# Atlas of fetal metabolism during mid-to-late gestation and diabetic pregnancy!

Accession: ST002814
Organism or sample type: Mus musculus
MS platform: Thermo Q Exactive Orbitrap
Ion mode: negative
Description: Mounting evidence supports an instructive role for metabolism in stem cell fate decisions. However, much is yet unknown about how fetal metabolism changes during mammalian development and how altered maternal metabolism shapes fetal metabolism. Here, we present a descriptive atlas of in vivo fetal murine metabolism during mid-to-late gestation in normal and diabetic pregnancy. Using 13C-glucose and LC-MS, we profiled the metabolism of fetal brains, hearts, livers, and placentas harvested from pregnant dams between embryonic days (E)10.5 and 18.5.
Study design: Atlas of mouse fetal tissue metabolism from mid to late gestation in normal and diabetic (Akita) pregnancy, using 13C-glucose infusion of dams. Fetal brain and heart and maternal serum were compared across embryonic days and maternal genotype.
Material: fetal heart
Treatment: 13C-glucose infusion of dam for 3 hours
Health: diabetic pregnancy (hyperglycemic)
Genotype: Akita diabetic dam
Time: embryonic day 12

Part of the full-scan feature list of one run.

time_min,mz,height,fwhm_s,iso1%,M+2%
22.99,117.9274,1.4e4,20,-,-
22.99,133.9905,1.3e4,31,-,-
22.99,233.9237,1.3e4,24,-,-
22.99,356.0005,1.3e4,33,-,-
22.99,496.8366,1.2e4,74,-,-
22.99,145.1222,1.1e4,478,-,-
22.99,234.9211,1.1e4,17,-,-
22.99,361.2595,1.1e4,27,-,-
23.05,233.1905,2.9e4,17,-,-
23.05,184.9860,2.8e4,68,-,-
23.05,208.9340,2.3e4,45,-,-
23.05,94.9684,2.2e4,33,-,-
23.05,329.2878,1.9e4,24,-,-
23.05,94.9891,1.7e4,65,-,-
23.05,167.1179,1.6e4,31,-,-
23.05,313.9305,1.4e4,45,-,-
23.05,167.0814,1.4e4,31,-,-
23.05,158.9106,1.3e4,35,-,-
23.10,235.9530,5.8e4,52,-,-
23.10,248.9728,3.6e4,20,-,-
23.10,194.9392,3.2e4,80,-,-
23.10,163.1117,2.7e4,13,-,-
23.10,398.8721,2.1e4,103,-,-
23.10,458.8382,1.3e4,21,-,-
23.10,210.9309,1.3e4,39,-,-
23.10,219.1396,1.2e4,42,-,-
23.16,182.9551,9.3e4,79,-,-
23.16,182.9307,5.0e4,44,-,-
23.16,182.9461,3.2e4,44,-,-
23.16,94.9692,2.3e4,34,-,-
23.16,182.9824,1.9e4,23,-,-
23.16,632.1719,1.4e4,78,-,-
23.21,182.9555,9.9e4,101,-,-
23.21,120.0442,3.1e4,34,-,-
23.21,510.8750,1.1e4,67,-,-
23.27,182.9272,2.4e4,38,-,-
23.27,94.9761,1.4e4,76,-,-
23.27,127.9469,1.4e4,78,-,-
23.33,411.0891,4.2e4,90,23,-
23.33,182.9970,4.0e4,42,-,-
23.33,358.8800,3.8e4,150,-,-
23.33,166.0461,1.7e4,66,-,-
23.33,376.8903,1.3e4,64,-,-
23.33,338.8947,1.1e4,151,-,-
23.33,414.8750,1.1e4,126,-,-
23.39,182.9358,1.3e5,31,-,-
23.39,184.9687,2.3e4,17,-,-
23.39,420.8536,1.3e4,66,-,-
23.39,436.8568,1.2e4,147,-,-
23.45,184.9369,3.9e4,38,-,-
23.45,116.9332,2.0e4,129,-,-
23.57,139.0058,4.3e4,303,-,-
23.57,184.9883,4.1e4,54,-,-
23.57,166.0606,1.7e4,76,-,-
23.57,126.9037,1.3e4,144,-,-
23.57,282.2800,1.1e4,171,-,-
23.63,182.8965,8.1e4,32,-,-
23.63,184.8930,2.6e4,55,-,-
23.63,94.9546,1.6e4,39,-,-
23.63,94.9824,1.6e4,144,-,-
23.63,136.9472,1.5e4,158,-,-
23.69,182.9372,1.1e5,25,-,-
23.69,166.0312,1.9e4,25,-,-
23.69,167.0526,1.8e4,101,-,-
23.75,336.8980,8.6e4,196,-,-
23.75,114.9350,4.5e4,165,-,-
23.75,125.0595,1.1e4,68,-,-
23.87,114.0184,1.3e4,459,-,-
23.93,106.0397,5.9e4,14,-,-
23.93,335.9016,2.7e4,136,-,-
23.93,109.0395,1.6e4,189,-,-
23.93,83.0237,1.5e4,29,-,-
23.99,184.9370,4.0e4,101,-,-
23.99,396.0250,2.4e4,154,-,-
23.99,184.9687,2.4e4,33,-,-
23.99,94.9755,1.4e4,18,-,-
23.99,133.0646,1.3e4,158,-,-
23.99,518.8485,1.3e4,91,-,-
23.99,169.0851,1.3e4,184,-,-
24.05,166.0459,1.9e4,87,-,-
24.05,240.1599,1.1e4,36,-,-
24.12,182.9937,4.8e4,22,-,-
24.12,182.9466,3.8e4,36,-,-
24.12,183.0312,3.2e4,29,-,-
24.12,182.9836,1.5e4,18,-,-
24.18,182.9556,1.0e5,83,-,-
24.18,184.9516,3.6e4,204,-,-
24.18,139.9369,2.3e4,154,-,-
24.18,379.9085,2.2e4,140,-,-
24.18,94.9761,1.3e4,65,-,-
24.18,184.9432,1.3e4,126,-,-
24.24,440.8717,2.8e4,137,-,-
24.24,484.8786,1.6e4,65,-,-
24.24,480.8641,1.4e4,207,-,-
24.24,242.2202,1.2e4,168,-,-
24.30,137.9393,1.4e5,179,-,-
24.30,182.9877,1.2e5,36,-,-
24.30,182.8981,6.3e4,51,-,-
24.30,167.0526,1.9e4,33,-,-
24.30,165.9962,1.1e4,58,-,-
24.42,182.9356,1.3e5,73,-,-
24.42,94.9694,2.4e4,58,-,-
24.42,301.9312,1.7e4,148,-,-
24.42,483.8820,1.1e4,54,-,-
24.42,469.0117,1.1e4,238,-,-
24.48,184.9326,4.3e4,136,-,-
24.48,380.9050,4.3e4,151,-,-
24.48,242.9607,3.8e4,200,-,-
24.54,439.8751,1.7e4,172,-,-
24.54,169.1221,1.3e4,144,-,-
24.54,155.0896,1.3e4,266,-,-
24.60,182.9911,1.1e5,120,-,-
24.60,182.9382,8.9e4,33,-,-
24.60,166.0606,1.8e4,72,-,-
24.66,182.8956,5.2e4,29,-,-
24.66,279.9062,1.2e4,136,-,-
24.72,184.9520,3.6e4,266,-,-
24.78,337.8978,2.1e4,161,-,-
24.78,172.1411,1.3e4,205,-,-
24.84,167.0522,2.1e4,22,-,-
24.84,346.9346,1.2e4,36,-,-
24.90,302.9276,3.2e4,172,-,-
24.90,313.1642,1.3e4,256,-,-
24.96,184.9945,1.4e4,51,-,-
24.96,424.9119,1.1e4,108,-,-
25.02,182.9284,3.5e4,32,-,-
25.02,166.0462,2.0e4,61,-,-
25.02,381.9046,1.3e4,144,-,-
25.14,402.8867,1.7e4,193,-,-
25.20,166.0774,2.6e4,18,-,-
25.20,166.0319,1.8e4,72,-,-
25.20,167.0525,1.8e4,29,-,-
25.32,83.0237,1.8e4,39,-,-
25.44,182.8988,4.5e4,18,-,-
25.44,169.0859,1.5e4,123,-,-
25.44,246.0568,1.1e4,155,-,-
25.50,166.0462,2.3e4,57,-,-
25.55,182.9554,9.8e4,64,-,-
25.55,182.9972,4.6e4,36,-,-
25.55,184.9367,2.7e4,14,-,-
25.55,167.0525,1.9e4,14,-,-
25.55,184.9951,1.5e4,43,-,-
25.61,183.0287,6.5e4,39,-,-
25.61,184.9315,4.2e4,39,-,-
25.61,185.0269,3.0e4,107,-,-
25.73,166.0463,2.2e4,64,-,-
25.73,169.0856,1.4e4,35,-,-
25.85,184.9368,2.7e4,101,-,-
25.97,182.9353,1.3e5,53,-,-
25.97,166.0292,2.9e4,64,-,-
25.97,166.0603,2.1e4,32,-,-
26.03,182.9984,3.2e4,21,-,-
26.09,182.9800,5.2e4,35,-,-
26.09,184.9775,1.6e4,103,-,-
26.09,184.9433,1.1e4,35,-,-
26.26,184.9668,8.3e4,46,-,-
26.26,169.0857,1.5e4,73,-,-
26.32,183.0309,4.8e4,49,-,-
26.38,167.0525,2.2e4,53,-,-
26.44,183.0280,7.9e4,35,-,-
26.55,182.9350,1.2e5,38,-,-
26.61,182.9298,5.7e4,28,-,-
26.61,167.0525,2.4e4,17,-,-
26.67,184.9261,1.5e4,67,-,-
26.67,184.9943,1.2e4,49,-,-
26.73,182.8968,8.1e4,49,-,-
26.73,165.9961,1.8e4,87,-,-
26.73,182.9248,1.5e4,38,-,-
26.84,167.0525,2.0e4,14,-,-
26.84,169.1222,1.2e4,119,-,-
27.01,79.9556,3.5e4,224,-,-
27.13,184.9934,1.2e4,31,-,-
27.25,184.9891,4.1e4,48,-,-
27.25,166.0776,3.1e4,59,-,-
27.59,184.9368,1.6e4,24,-,-
27.71,182.9381,9.7e4,14,-,-
